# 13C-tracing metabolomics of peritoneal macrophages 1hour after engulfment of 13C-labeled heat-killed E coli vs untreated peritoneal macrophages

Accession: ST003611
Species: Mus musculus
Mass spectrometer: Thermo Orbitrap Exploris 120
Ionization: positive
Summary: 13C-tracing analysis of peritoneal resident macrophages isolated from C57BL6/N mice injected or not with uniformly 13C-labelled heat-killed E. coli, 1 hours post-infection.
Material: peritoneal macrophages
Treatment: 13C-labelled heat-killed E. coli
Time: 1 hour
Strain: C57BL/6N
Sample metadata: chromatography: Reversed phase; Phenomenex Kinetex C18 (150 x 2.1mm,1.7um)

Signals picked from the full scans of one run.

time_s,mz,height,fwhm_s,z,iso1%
125,731.542,1.0e5,13,-,-
125,440.358,9.0e4,4,-,-
125,401.287,7.6e4,4,-,-
125,273.242,7.1e4,6,-,-
125,563.377,6.7e4,1,-,-
125,718.575,6.4e5,19,-,-
125,429.399,4.2e5,1,-,-
125,341.353,3.6e5,2,1,15
125,450.358,3.3e5,2,1,37
125,769.593,2.8e5,18,-,-
125,255.232,2.2e5,5,-,-
125,427.392,2.2e5,1,-,-
125,805.558,1.7e5,10,-,-
125,242.284,1.5e5,1,-,-
125,299.183,1.4e5,2,-,-
125,155.129,1.3e5,2,-,-
125,279.157,1.3e5,3,-,-
125,225.196,1.0e5,1,-,-
125,268.300,1.0e5,1,-,-
125,484.385,9.8e4,5,-,-
125,302.364,9.2e4,1,-,-
125,558.421,8.2e4,1,-,-
125,383.243,7.6e4,2,-,-
125,169.122,6.7e4,3,-,-
126,327.008,7.3e5,2,-,-
126,329.005,6.8e5,2,-,-
126,311.185,6.0e5,2,1,21
126,815.695,2.9e5,26,-,-
126,331.002,2.1e5,2,-,-
126,836.617,2.0e5,19,-,-
126,740.558,1.9e5,13,1,50
126,616.177,1.2e5,7,-,-
126,112.520,1.1e5,3,-,-
126,855.572,9.9e4,13,-,-
126,258.338,7.5e4,1,-,-
126,816.589,7.3e4,2,-,-
126,809.588,9.7e5,28,-,-
126,746.571,7.3e5,29,-,-
126,84.510,6.3e5,24,-,-
126,747.610,5.6e5,28,-,-
126,756.553,5.2e5,29,-,-
126,87.401,3.6e5,21,-,-
126,795.610,2.9e5,15,-,-
126,102.092,2.9e5,95,-,-
126,84.622,2.9e5,21,-,-
126,745.594,2.4e5,14,-,-
126,199.180,1.7e5,2,-,-
126,815.637,1.3e5,15,-,-
126,772.078,1.3e5,2,-,-
126,333.167,1.2e5,2,-,-
126,86.953,1.1e5,28,-,-
126,530.390,1.0e5,1,-,-
126,381.330,9.1e4,14,-,-
126,213.149,7.5e4,2,-,-
126,90.410,7.0e4,22,-,-
126,778.539,6.5e4,3,-,-
126,84.733,5.9e4,12,-,-
126,209.154,4.8e5,2,1,15
126,720.591,3.0e5,21,-,-
126,773.626,2.5e5,17,1,71
126,719.543,1.2e5,17,-,-
126,486.364,9.8e4,1,-,-
126,235.132,9.7e4,1,-,-
126,391.284,6.4e4,6,-,-
126,416.396,1.3e6,1,-,-
126,414.389,5.4e5,1,1,36
126,772.586,3.5e5,19,-,-
126,770.607,2.6e5,14,-,-
126,444.369,1.8e5,1,-,-
126,412.382,1.5e5,1,-,-
126,602.273,1.2e5,5,-,-
126,279.232,1.2e5,21,-,-
126,385.346,8.6e4,23,-,-
126,398.311,8.1e4,1,-,-
126,116.107,7.1e4,1,-,-
126,627.536,6.6e4,1,-,-
127,796.622,2.8e5,16,1,56
127,271.188,1.6e5,2,-,-
127,554.273,1.6e5,2,-,-
127,177.055,1.4e5,1,-,-
127,151.112,1.4e5,2,-,-
127,476.374,1.1e5,1,-,-
127,442.337,9.3e4,1,-,-
127,343.118,8.3e4,1,-,-
127,674.512,8.2e4,18,-,-
127,453.168,7.4e5,2,1,30
127,281.138,5.1e5,2,-,-
127,846.443,4.6e5,1,1,70
127,235.133,3.2e5,2,-,-
127,255.582,2.6e5,2,2,35
127,135.081,2.3e5,2,-,-
127,119.086,2.1e5,2,-,-
127,397.201,2.1e5,2,-,-
127,499.281,2.0e5,2,-,-
127,295.118,1.9e5,2,-,-
127,235.069,1.8e5,2,-,-
127,177.127,1.7e5,2,-,-
127,867.372,1.6e5,1,1,79
127,545.286,1.5e5,1,-,-
127,299.149,1.4e5,1,-,-
127,149.023,1.3e5,1,-,-
127,517.291,1.3e5,2,-,-
127,249.206,9.3e4,2,-,-
127,528.411,9.2e4,3,-,-
127,838.632,8.5e4,12,-,-
127,747.535,7.3e4,4,-,-
127,295.190,1.3e6,2,1,16
127,851.398,5.6e5,2,1,60
127,840.562,2.0e5,1,-,-
127,703.544,1.4e5,5,-,-
127,529.844,1.2e5,2,-,-
127,483.249,1.2e5,1,-,-
127,527.367,1.2e5,2,-,-
127,276.096,1.1e5,1,-,-
127,344.791,8.1e4,2,-,-
127,524.275,6.5e4,3,-,-
127,124.087,8.8e5,4,-,-
127,172.170,3.3e5,2,-,-
127,370.367,2.8e5,1,-,-
127,507.831,2.8e5,2,2,41
127,103.087,1.8e5,4,-,-
127,327.271,1.4e5,19,-,-
127,253.216,1.1e5,21,-,-
127,255.195,1.1e5,2,-,-
127,549.380,9.4e4,2,-,-
127,268.264,7.9e4,1,-,-
127,167.129,6.3e4,4,-,-
127,267.268,5.6e4,5,-,-
128,110.071,1.0e6,2,-,-
128,101.071,8.2e5,1,-,-
128,794.606,5.8e5,15,-,-
128,128.118,4.8e5,1,-,-
128,747.574,3.7e5,29,1,33
128,115.050,3.5e5,2,-,-
128,757.557,2.6e5,28,-,-
128,297.242,2.6e5,21,-,-
128,505.353,2.1e5,2,2,58
128,830.569,1.8e5,15,-,-
128,748.613,1.7e5,24,-,-
128,776.639,1.7e5,15,-,-
128,219.138,1.4e5,1,-,-
128,719.629,1.4e5,16,-,-
128,165.114,1.1e5,2,-,-
128,217.122,1.0e5,1,-,-
128,705.527,9.0e4,14,-,-
128,819.610,8.7e4,16,-,-
128,700.528,7.3e4,20,-,-
128,84.286,5.9e4,16,-,-
128,746.606,1.2e6,25,-,-
128,750.544,1.1e6,23,-,-
128,784.587,8.7e5,25,1,56
128,428.373,7.9e5,2,1,30
128,832.586,6.8e5,16,-,-
128,768.590,5.8e5,18,-,-
128,201.185,4.6e5,3,-,-
128,485.818,3.7e5,2,2,51
128,578.273,3.7e5,5,-,-
128,483.340,3.2e5,2,2,51
128,794.570,2.8e5,28,-,-
128,372.347,2.6e5,1,-,-
128,814.634,2.1e5,14,-,-
128,692.559,1.9e5,28,1,54
128,721.558,1.7e5,18,-,-
128,87.512,1.7e5,19,-,-
128,488.295,1.6e5,1,-,-
128,604.289,1.6e5,4,-,-
128,822.637,1.1e5,13,-,-
128,81.395,1.1e5,17,-,-
128,801.620,7.1e4,7,-,-
128,461.327,3.4e5,2,2,50
128,183.174,1.8e5,4,-,-
128,812.672,1.5e5,20,-,-
128,760.541,8.0e4,5,-,-
128,373.295,8.4e5,2,1,25
128,391.305,7.1e5,2,1,21
128,441.792,5.7e5,2,2,45
128,463.805,4.2e5,2,2,58
128,439.314,3.5e5,1,2,51
128,452.374,3.0e5,1,-,-
128,355.284,2.9e5,2,-,-
128,444.269,2.2e5,2,-,-
128,466.283,1.9e5,1,-,-
128,773.590,1.6e5,14,-,-
128,860.594,1.5e5,2,-,-
128,721.595,1.3e5,16,-,-
128,771.609,1.3e5,14,-,-
128,251.164,1.2e5,1,-,-
128,165.164,1.0e5,3,-,-
128,775.639,9.4e4,16,-,-
128,206.190,9.3e4,2,-,-
128,553.390,6.1e4,2,-,-
128,427.267,5.7e4,2,-,-
129,806.570,1.2e6,13,1,51
129,810.601,7.1e5,55,1,53
129,751.547,5.4e5,21,-,-
129,772.622,5.3e5,17,-,-
129,419.779,4.6e5,2,2,44
129,812.618,3.6e5,15,-,-
129,833.589,3.2e5,18,-,-
129,417.301,3.1e5,2,2,36
